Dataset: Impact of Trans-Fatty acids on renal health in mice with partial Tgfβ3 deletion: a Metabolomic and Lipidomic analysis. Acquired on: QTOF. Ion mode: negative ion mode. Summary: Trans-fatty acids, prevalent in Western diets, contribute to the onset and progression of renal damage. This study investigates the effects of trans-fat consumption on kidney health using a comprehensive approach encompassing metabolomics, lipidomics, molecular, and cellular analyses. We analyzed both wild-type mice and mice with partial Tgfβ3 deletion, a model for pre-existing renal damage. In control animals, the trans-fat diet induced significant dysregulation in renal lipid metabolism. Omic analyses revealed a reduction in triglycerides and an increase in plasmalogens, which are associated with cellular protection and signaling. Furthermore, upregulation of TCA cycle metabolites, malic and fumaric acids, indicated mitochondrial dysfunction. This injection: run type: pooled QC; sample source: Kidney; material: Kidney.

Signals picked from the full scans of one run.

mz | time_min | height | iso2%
1152.761 | 16.34 | 3.0e3 | 35
796.398 | 16.34 | 1.7e3 | -
826.640 | 16.36 | 1.8e3 | -
978.511 | 16.37 | 1.8e3 | -
904.506 | 16.37 | 1.4e3 | -
989.468 | 16.37 | 1.2e3 | -
164.929 | 16.37 | 1.0e3 | -
949.161 | 16.37 | 9.7e2 | -
946.587 | 16.39 | 3.2e3 | -
859.590 | 16.39 | 2.7e3 | -
977.522 | 16.39 | 1.3e3 | -
1056.449 | 16.39 | 1.3e3 | -
910.518 | 16.41 | 3.7e3 | -
860.544 | 16.41 | 2.9e3 | -
165.939 | 16.41 | 1.9e3 | -
967.555 | 16.41 | 1.4e3 | -
295.991 | 16.41 | 1.4e3 | -
936.525 | 16.41 | 1.4e3 | -
987.457 | 16.41 | 1.3e3 | -
142.993 | 16.41 | 1.0e3 | -
919.467 | 16.42 | 3.7e3 | -
905.498 | 16.42 | 1.2e3 | -
938.498 | 16.42 | 1.2e3 | -
988.461 | 16.44 | 2.1e3 | -
824.546 | 16.44 | 1.6e3 | -
928.526 | 16.44 | 1.2e3 | -
161.894 | 16.44 | 1.2e3 | -
248.965 | 16.44 | 1.1e3 | -
756.555 | 16.44 | 1.1e3 | -
1175.775 | 16.46 | 3.8e3 | 34
848.539 | 16.46 | 1.2e3 | -
937.525 | 16.46 | 1.1e3 | -
912.524 | 16.47 | 1.2e3 | -
481.973 | 16.47 | 1.1e3 | -
1002.708 | 16.49 | 1.2e3 | -
888.545 | 16.49 | 1.1e3 | -
859.527 | 16.49 | 1.0e3 | -
1178.780 | 16.51 | 1.2e3 | -
662.573 | 16.52 | 1.9e3 | -
830.093 | 16.52 | 1.5e3 | -
